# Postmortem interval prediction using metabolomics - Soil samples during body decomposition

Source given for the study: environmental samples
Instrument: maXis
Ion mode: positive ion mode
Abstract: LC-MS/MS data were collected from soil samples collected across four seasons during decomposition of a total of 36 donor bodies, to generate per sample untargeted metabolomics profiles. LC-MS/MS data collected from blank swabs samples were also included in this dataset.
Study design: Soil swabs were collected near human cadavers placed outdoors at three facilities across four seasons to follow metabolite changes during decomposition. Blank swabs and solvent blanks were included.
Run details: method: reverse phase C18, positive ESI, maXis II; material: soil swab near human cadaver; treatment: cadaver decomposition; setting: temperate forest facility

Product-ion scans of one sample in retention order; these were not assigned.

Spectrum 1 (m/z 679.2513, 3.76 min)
mz	int (%)
163.112	3
194.125	2
195.096	2
219.141	3
335.178	8
337.103	55
338.109	15
339.112	3
363.186	2
363.214	5
365.038	3
365.136	100
365.192	5
366.085	4
366.136	26
367.148	2

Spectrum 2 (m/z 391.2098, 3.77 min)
mz	int (%)
121.084	57
125.056	70
180.076	56
189.077	59
207.057	53
217.065	79
222.112	55
226.048	58
261.104	54
317.214	78
319.086	56
357.207	52
369.087	46
373.135	57
375.198	48
389.152	76
389.235	89
389.260	100

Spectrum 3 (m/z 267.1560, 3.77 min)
mz	int (%)
105.037	10
130.082	8
139.030	7
139.078	11
140.986	3
176.041	6
182.108	13
191.077	9
195.060	7
200.989	6
207.132	5
209.124	6
221.048	7
251.179	8
251.201	8
261.092	13
262.077	9
267.154	100

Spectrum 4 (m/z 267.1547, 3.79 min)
mz	int (%)
105.059	13
111.088	10
149.093	13
163.113	9
180.062	11
183.090	9
185.047	9
191.137	9
197.114	8
225.113	8
249.149	19
250.113	14
251.075	12
251.176	9
251.218	11
254.078	8
263.052	11
267.156	100

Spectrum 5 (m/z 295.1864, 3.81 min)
mz	int (%)
90.951	23
125.058	23
131.094	23
173.096	19
180.124	18
181.122	19
182.125	19
187.042	20
190.116	23
209.119	100
213.107	26
237.084	22
249.160	18
263.057	17
276.211	20
277.181	49
277.219	25
279.128	20

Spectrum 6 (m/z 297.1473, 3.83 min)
mz	int (%)
98.070	27
99.046	28
105.029	29
107.040	28
159.114	28
195.130	22
199.086	23
209.096	32
210.115	39
211.177	25
220.109	27
233.060	22
235.098	27
237.098	31
241.153	28
273.037	27
279.144	100
295.187	56

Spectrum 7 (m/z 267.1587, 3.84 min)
mz	int (%)
127.114	84
129.038	82
141.129	69
149.039	81
149.059	90
153.091	51
174.131	60
185.116	63
191.087	100
196.938	64
207.074	45
209.083	54
231.084	33
245.036	61
248.164	75
265.091	49

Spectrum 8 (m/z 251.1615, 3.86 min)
mz	int (%)
117.048	15
151.113	28
153.093	22
161.132	26
215.175	14
234.140	19
251.162	100

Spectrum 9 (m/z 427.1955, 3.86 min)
mz	int (%)
123.046	22
133.090	24
154.092	20
193.125	21
209.109	18
215.069	22
219.102	18
223.135	19
253.150	19
267.054	22
277.198	18
284.146	19
299.101	31
307.056	22
337.212	20
349.187	25
373.223	20
425.215	100

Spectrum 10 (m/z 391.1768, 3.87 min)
mz	int (%)
129.092	7
175.092	7
191.110	9
203.128	8
208.078	7
213.101	7
231.122	34
232.134	7
245.139	15
261.168	8
354.195	7
355.183	7
355.222	9
371.213	8
373.224	10
375.168	9
389.195	19
391.172	100

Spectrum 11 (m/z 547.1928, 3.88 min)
mz	int (%)
181.047	2
183.098	2
217.060	2
233.075	17
335.156	3
337.023	6
337.105	100
338.109	17
339.108	5
369.147	2
383.135	3

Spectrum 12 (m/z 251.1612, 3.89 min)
mz	int (%)
125.101	20
216.031	14
217.188	16
234.120	16
251.162	100

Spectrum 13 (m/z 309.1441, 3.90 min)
mz	int (%)
93.073	60
107.049	84
123.080	56
127.074	60
127.111	50
130.983	50
157.053	54
162.063	72
163.066	87
179.094	54
192.087	63
198.070	59
228.087	52
235.103	60
236.081	67
249.064	59
267.096	100
307.162	55

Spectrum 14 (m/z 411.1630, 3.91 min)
mz	int (%)
91.054	14
121.088	13
121.101	16
149.099	16
220.060	19
255.065	14
265.144	17
271.120	15
271.159	17
293.202	14
311.119	15
351.126	18
359.243	15
392.197	15
409.197	21
409.229	19
409.258	15
411.163	100

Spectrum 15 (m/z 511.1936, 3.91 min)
mz	int (%)
133.109	7
173.097	6
176.973	5
233.142	5
265.166	5
267.129	7
270.135	5
296.132	5
313.082	8
315.170	5
320.188	5
341.404	7
471.126	6
476.270	6
493.277	5
509.262	14
509.315	14
511.193	100

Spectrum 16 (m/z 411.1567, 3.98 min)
mz	int (%)
93.070	45
105.034	46
113.061	47
123.079	43
144.118	57
169.052	46
181.073	43
215.146	82
227.121	39
255.101	42
277.173	43
292.092	50
351.141	45
383.186	45
391.265	43
409.146	42
409.184	100
409.228	52

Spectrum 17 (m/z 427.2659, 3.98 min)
mz	int (%)
84.087	17
106.027	15
113.016	12
191.059	12
193.118	13
207.142	18
233.167	13
238.153	14
261.092	13
269.143	15
281.140	11
295.082	15
324.122	12
351.213	15
407.057	16
425.227	26
425.340	13
427.271	100

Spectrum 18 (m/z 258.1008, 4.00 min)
mz	int (%)
104.994	12
105.014	16
105.034	68
106.035	18
160.986	36
163.073	100
164.082	72
179.012	24
197.009	40
198.020	14
202.010	19
209.065	19
215.022	78
216.024	33
233.028	15
240.132	19
249.099	19
258.098	49

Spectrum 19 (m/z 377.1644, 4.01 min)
mz	int (%)
105.034	17
149.063	7
150.068	6
160.988	17
163.075	12
191.059	7
196.985	6
197.017	11
198.014	6
217.149	8
249.103	6
258.101	100
259.104	14
268.102	6
295.035	7
295.081	22
313.098	24
357.223	8

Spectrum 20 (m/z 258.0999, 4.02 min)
mz	int (%)
105.032	49
107.038	11
119.081	8
160.986	9
163.076	100
164.070	24
178.996	15
181.128	11
191.055	16
193.020	13
197.012	28
209.067	11
214.984	18
215.021	87
219.013	8
239.121	18
240.132	12
255.056	10

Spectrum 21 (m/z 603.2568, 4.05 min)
mz	int (%)
261.110	31
262.117	6
363.153	3
363.179	3
364.988	2
365.134	100
365.196	3
366.059	2
366.137	28
367.202	3

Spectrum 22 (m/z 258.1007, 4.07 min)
mz	int (%)
99.045	14
105.033	66
106.028	13
117.092	32
160.987	73
161.988	13
163.073	34
164.080	99
173.049	21
178.999	57
191.030	14
197.009	72
203.005	15
215.014	42
237.040	13
240.095	14
240.133	41
258.101	100

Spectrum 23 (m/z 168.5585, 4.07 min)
mz	int (%)
105.034	100
106.038	13
141.046	11
151.143	22
152.034	17

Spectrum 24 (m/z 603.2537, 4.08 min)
mz	int (%)
261.053	3
261.111	39
262.108	3
365.134	100
366.136	17
367.149	3
485.206	3
487.659	2

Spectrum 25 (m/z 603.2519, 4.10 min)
mz	int (%)
261.106	38
262.108	7
364.980	2
365.025	2
365.133	100
365.187	5
366.080	2
366.135	18
367.145	3
367.208	4

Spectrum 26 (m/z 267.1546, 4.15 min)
mz	int (%)
123.078	16
136.087	16
163.077	16
167.095	5
200.852	13
209.119	21
215.181	18
220.126	13
223.077	11
233.183	9
235.123	20
249.103	17
249.145	16
251.104	14
267.156	100

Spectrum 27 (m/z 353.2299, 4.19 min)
mz	int (%)
151.075	4
171.105	5
181.937	4
193.085	5
195.085	5
197.007	6
209.123	5
225.073	4
248.096	5
272.122	4
273.157	5
283.063	4
295.145	6
333.194	4
335.181	4
351.130	10
351.198	20
353.231	100

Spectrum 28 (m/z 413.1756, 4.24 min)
mz	int (%)
93.064	44
97.103	51
107.086	48
109.101	51
193.089	54
195.105	43
197.115	57
206.121	46
233.057	62
233.086	50
235.131	100
247.108	68
259.109	100
307.102	51
355.179	65
393.181	56
395.238	99
411.217	68

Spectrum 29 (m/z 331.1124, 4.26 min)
mz	int (%)
105.037	6
107.079	6
141.080	5
149.059	93
169.120	7
177.078	11
186.134	5
187.084	5
195.096	7
207.091	5
275.170	7
279.192	6
293.186	6
293.215	11
311.242	7
315.115	8
329.137	6
331.110	100

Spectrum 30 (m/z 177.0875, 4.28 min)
mz	int (%)
158.964	10
177.086	100

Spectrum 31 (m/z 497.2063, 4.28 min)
mz	int (%)
149.076	6
175.103	11
233.072	7
235.128	5
257.112	7
259.091	22
261.109	100
261.185	5
262.066	7
273.078	6
337.105	11
377.134	10
377.159	14
437.181	13
479.220	5
495.184	11
495.289	7
497.200	48

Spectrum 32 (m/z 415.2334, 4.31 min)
mz	int (%)
95.033	4
123.116	4
125.097	11
147.111	5
155.084	5
171.100	9
175.107	4
189.102	12
227.122	21
227.162	4
229.100	4
235.128	5
261.099	4
355.173	4
397.224	7
413.116	4
413.250	4
415.232	100

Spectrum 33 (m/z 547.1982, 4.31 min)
mz	int (%)
107.051	3
211.166	4
233.073	20
246.122	3
259.159	3
283.085	6
293.169	4
303.081	3
307.267	4
319.919	3
336.833	3
337.101	100
338.109	18
339.079	4
343.048	4
365.137	3
545.267	3
545.320	4

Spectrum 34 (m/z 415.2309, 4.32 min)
mz	int (%)
99.082	6
107.091	6
125.092	16
129.078	5
149.059	6
157.110	5
175.115	8
181.174	6
189.097	13
203.075	6
227.120	27
235.135	6
290.076	5
314.057	5
371.199	6
397.226	10
413.690	5
415.235	100

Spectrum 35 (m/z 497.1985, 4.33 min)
mz	int (%)
131.085	7
133.095	10
169.070	7
174.996	8
175.113	13
183.136	10
235.133	11
245.057	7
257.113	8
261.110	100
262.110	16
337.111	21
377.167	15
378.172	8
437.165	16
495.252	9
495.292	12
497.200	92

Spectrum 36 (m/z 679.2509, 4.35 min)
mz	int (%)
109.062	3
133.106	3
158.100	2
193.077	2
212.104	2
219.125	3
243.106	2
279.030	2
336.192	2
337.102	66
338.062	4
338.108	11
339.123	3
351.216	4
365.135	100
366.140	19
367.135	3
367.216	2

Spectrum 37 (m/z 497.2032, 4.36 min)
mz	int (%)
163.083	10
175.108	9
183.088	7
235.115	9
235.124	11
261.106	98
262.100	11
309.149	9
317.124	8
337.117	7
338.112	8
339.102	7
377.139	14
377.171	8
437.174	30
483.351	11
495.257	11
497.201	100

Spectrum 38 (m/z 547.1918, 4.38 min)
mz	int (%)
167.065	4
196.940	3
233.075	16
234.079	4
253.087	4
261.093	4
261.110	4
263.084	3
307.144	5
322.922	4
323.129	6
335.147	5
337.103	100
337.197	4
338.106	19
339.103	4
389.250	4
545.296	8

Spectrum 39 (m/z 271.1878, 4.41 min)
mz	int (%)
83.087	10
99.047	11
143.097	11
165.130	11
166.125	12
169.085	14
175.158	11
183.173	10
203.087	11
209.072	9
211.091	11
217.156	12
223.203	10
234.157	10
251.057	14
251.166	11
269.172	11
271.189	100

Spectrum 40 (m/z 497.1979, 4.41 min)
mz	int (%)
97.067	23
115.062	19
139.071	19
173.090	19
185.043	20
189.134	19
233.078	20
250.070	19
259.095	19
261.100	100
262.102	21
263.090	18
315.131	18
337.087	43
341.162	17
495.156	35
495.262	37
497.205	89

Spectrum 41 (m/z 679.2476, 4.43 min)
mz	int (%)
93.074	2
123.078	2
187.113	2
219.138	2
285.108	3
337.101	76
338.112	9
351.178	4
351.215	6
365.050	4
365.135	100
365.196	6
366.080	3
366.134	23
367.122	7
367.197	2
677.374	4

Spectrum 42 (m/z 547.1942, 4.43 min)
mz	int (%)
90.976	4
207.131	3
233.075	14
234.088	3
236.101	3
249.102	3
249.907	3
277.141	4
291.138	3
307.116	4
335.165	3
336.999	4
337.105	100
338.106	21
365.139	3
385.120	3
529.272	3
544.288	3

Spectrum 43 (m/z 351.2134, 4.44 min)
mz	int (%)
111.074	5
125.092	4
137.095	4
163.089	7
196.116	4
206.086	4
210.107	4
237.111	8
269.099	5
285.069	4
289.212	3
307.133	7
331.126	6
333.303	5
346.311	4
349.147	12
349.191	13
351.209	100

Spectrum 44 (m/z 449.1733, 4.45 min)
mz	int (%)
149.059	10
163.079	10
204.102	8
221.141	8
223.109	10
233.074	8
233.112	7
265.128	8
295.212	8
333.088	9
333.171	8
349.078	7
363.209	8
429.238	8
446.247	7
447.194	16
447.237	23
449.177	100

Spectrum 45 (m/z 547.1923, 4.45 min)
mz	int (%)
211.062	5
233.068	17
261.111	6
272.185	3
283.177	3
323.102	3
329.175	3
337.103	100
338.107	21
365.122	4
402.207	3
407.056	3
511.392	3
513.224	4
545.115	3
545.263	4
545.296	4
545.348	3

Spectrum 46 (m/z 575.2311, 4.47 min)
mz	int (%)
185.106	3
217.136	3
233.071	6
261.031	3
261.109	50
262.088	4
262.110	5
263.125	4
335.179	4
337.052	11
337.105	100
338.071	5
338.109	23
339.112	3
365.132	46
366.065	3
366.145	9
573.294	4

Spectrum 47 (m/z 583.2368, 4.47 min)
mz	int (%)
95.048	4
155.087	4
201.126	7
261.114	4
261.141	5
267.145	7
283.122	11
343.139	4
343.160	6
356.111	3
403.167	10
463.198	11
464.188	9
523.216	24
524.216	8
581.254	3
581.319	6
583.237	100

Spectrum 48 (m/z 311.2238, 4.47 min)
mz	int (%)
81.059	24
100.023	54
107.043	30
116.015	56
118.031	30
121.093	26
125.098	31
153.077	28
166.936	54
166.953	100
211.132	31
211.160	30
215.111	27
254.066	45
259.175	33
293.145	31
309.171	31
309.199	52

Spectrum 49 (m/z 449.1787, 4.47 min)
mz	int (%)
227.139	5
245.142	3
249.052	4
259.134	4
260.160	4
279.127	4
279.178	4
295.081	4
309.178	5
333.096	14
334.096	4
337.103	3
351.193	4
369.191	4
429.252	6
430.243	5
447.239	12
449.178	100

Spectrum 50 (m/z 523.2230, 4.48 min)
mz	int (%)
105.038	9
125.102	9
139.058	12
179.102	12
205.170	9
217.060	10
237.171	9
262.105	14
263.115	9
264.135	9
295.204	11
313.085	12
345.204	11
404.206	9
463.194	20
465.178	9
521.314	11
523.223	100

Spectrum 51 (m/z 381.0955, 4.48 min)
mz	int (%)
95.057	12
149.135	10
157.092	15
167.073	10
192.157	12
201.125	11
210.110	10
220.144	10
228.078	16
233.077	17
247.158	11
263.121	11
331.206	16
339.220	12
363.230	13
363.254	11
379.208	20
381.101	100

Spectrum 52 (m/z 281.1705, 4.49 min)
mz	int (%)
109.086	11
139.116	13
141.088	15
161.122	20
165.070	11
184.833	10
198.069	11
211.050	11
211.068	12
214.118	19
223.166	11
225.073	15
247.236	11
265.099	10
265.135	17
265.220	14
269.066	11
281.170	100

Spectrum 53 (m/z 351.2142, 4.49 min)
mz	int (%)
152.100	28
164.082	50
180.078	22
187.129	27
191.071	32
193.088	40
211.137	18
230.146	25
247.159	21
267.085	26
270.063	26
289.186	20
299.144	28
300.148	29
330.056	18
331.184	22
334.208	30
349.180	100

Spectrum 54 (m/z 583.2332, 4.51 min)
mz	int (%)
167.099	2
183.115	3
201.126	3
261.109	2
261.148	3
267.127	2
267.163	3
337.093	4
339.116	2
403.166	3
463.197	10
523.213	10
524.222	3
525.210	2
581.265	3
581.332	3
581.369	4
583.234	100

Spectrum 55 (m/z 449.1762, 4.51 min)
mz	int (%)
163.079	5
181.044	4
203.143	3
229.073	5
233.040	4
248.081	4
259.151	3
271.073	4
291.156	3
299.136	4
333.097	6
415.239	4
429.220	4
429.262	4
447.106	4
447.226	4
447.271	5
449.176	100

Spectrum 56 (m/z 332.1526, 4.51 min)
mz	int (%)
99.078	9
105.028	15
121.028	8
148.922	10
149.059	100
150.049	12
155.099	8
167.109	9
169.164	12
175.099	11
185.121	8
202.987	9
260.175	10
277.155	10
295.225	8
296.222	8
315.118	24
319.088	13

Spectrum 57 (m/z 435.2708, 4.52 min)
mz	int (%)
121.064	12
171.118	8
207.133	9
233.078	15
245.183	11
246.139	8
276.156	7
287.076	7
291.172	6
295.172	8
306.044	8
363.182	8
377.212	7
419.214	11
433.216	18
433.262	31
433.396	6
435.267	100

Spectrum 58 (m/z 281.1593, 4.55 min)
mz	int (%)
81.063	99
97.088	84
133.064	79
135.112	93
137.095	100
147.116	85
165.066	74
167.142	89
181.156	99
197.012	71
225.170	90
227.167	86
227.196	79
263.246	77
265.193	82
265.254	89
279.148	100
279.215	97

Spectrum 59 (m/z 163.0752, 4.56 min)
mz	int (%)
103.996	9
105.034	12
106.039	11
135.073	7
163.072	100

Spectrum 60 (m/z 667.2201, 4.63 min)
mz	int (%)
123.044	13
157.101	12
169.096	14
241.066	12
301.082	14
337.102	56
338.089	29
351.189	13
353.026	14
353.071	64
353.101	100
353.204	21
354.113	24
355.100	22
365.143	18
445.162	12
665.234	15
665.349	19

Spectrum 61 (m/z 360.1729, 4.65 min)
mz	int (%)
93.070	14
96.086	14
97.066	10
105.036	10
106.039	10
125.095	11
153.068	12
163.069	100
164.052	12
164.078	15
165.050	12
169.071	11
203.055	11
215.098	15
251.213	12
267.102	14
277.085	13
343.156	13

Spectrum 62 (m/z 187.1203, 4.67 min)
mz	int (%)
85.098	4
116.111	16
163.100	15
169.165	10
187.121	100

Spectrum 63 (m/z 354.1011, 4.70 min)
mz	int (%)
105.066	10
150.073	17
165.122	14
167.107	16
177.144	11
191.104	15
201.099	12
211.094	14
215.151	11
222.052	11
232.083	17
255.010	13
301.181	12
321.116	12
335.169	13
349.289	12
352.219	32
354.105	100

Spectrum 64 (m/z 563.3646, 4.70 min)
mz	int (%)
125.096	5
129.052	4
227.101	5
323.194	4
324.155	4
337.104	9
338.095	5
351.098	4
351.208	5
353.074	14
353.101	17
355.188	4
371.019	4
385.252	4
431.259	5
529.300	4
561.326	14
563.368	100

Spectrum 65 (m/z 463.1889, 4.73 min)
mz	int (%)
123.041	49
213.119	56
223.097	46
227.091	69
245.110	54
251.160	50
256.145	50
261.091	53
262.112	49
281.130	49
347.085	45
348.052	76
398.040	50
443.226	47
443.263	45
461.175	47
461.230	100
461.291	85

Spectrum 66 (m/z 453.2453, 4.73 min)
mz	int (%)
97.101	10
171.085	8
181.126	14
227.118	11
237.142	8
249.041	8
275.099	10
311.223	8
333.172	9
401.205	9
410.260	12
413.262	9
433.346	11
437.247	8
451.184	8
451.244	14
451.267	16
453.239	100

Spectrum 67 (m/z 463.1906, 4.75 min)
mz	int (%)
132.984	2
189.088	3
233.085	6
242.013	3
247.013	3
261.113	2
269.126	2
300.152	2
306.146	2
309.112	2
333.099	2
340.248	2
347.104	7
347.224	2
348.116	4
443.239	2
461.234	4
463.194	100

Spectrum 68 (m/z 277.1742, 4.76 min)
mz	int (%)
91.054	66
95.086	86
105.026	91
117.067	74
131.078	84
151.116	81
169.121	57
170.138	60
177.155	69
195.134	56
221.118	61
230.952	67
233.132	54
243.080	70
260.121	70
261.226	55
275.195	69
275.273	100

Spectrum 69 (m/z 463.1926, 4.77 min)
mz	int (%)
193.084	2
195.022	2
195.121	2
221.133	3
223.142	2
233.062	2
233.086	2
243.085	2
245.072	2
245.142	2
299.268	2
347.114	11
351.164	2
365.166	2
448.275	2
461.196	4
461.251	4
463.196	100

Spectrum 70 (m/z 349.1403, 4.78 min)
mz	int (%)
105.034	29
151.080	31
157.057	37
163.102	29
171.171	36
181.029	49
181.053	31
208.134	36
210.889	32
215.022	39
217.065	34
232.069	29
233.081	40
267.057	34
323.116	30
347.201	39
347.315	29
349.137	100

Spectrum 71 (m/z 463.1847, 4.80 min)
mz	int (%)
97.105	55
113.065	40
143.103	45
163.035	45
243.079	71
244.062	46
251.124	44
255.154	39
255.167	46
261.106	79
269.140	100
322.069	39
341.157	37
342.158	37
347.108	40
398.241	45
461.252	48
461.299	50

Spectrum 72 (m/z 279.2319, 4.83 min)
mz	int (%)
85.103	69
95.085	100
114.085	64
121.063	54
128.117	62
133.105	64
137.097	59
137.134	68
153.124	75
163.106	60
167.103	57
189.100	68
218.104	54
234.119	72
243.205	56
261.218	58
262.233	54
263.163	67

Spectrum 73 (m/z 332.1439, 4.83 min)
mz	int (%)
105.035	37
149.058	100
161.075	48
187.119	45
207.048	40
219.044	68
231.178	33
253.203	41
267.118	45
279.139	48
279.234	35
287.166	33
289.029	44
298.248	37
311.132	35
315.173	35
321.123	41
322.118	33

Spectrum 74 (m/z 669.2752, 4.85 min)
mz	int (%)
95.052	5
185.139	5
193.110	5
227.145	7
245.140	5
313.177	8
335.181	5
353.103	8
365.110	6
387.175	7
429.184	13
489.207	5
549.234	5
609.252	29
610.261	5
667.284	5
667.377	6
669.273	100
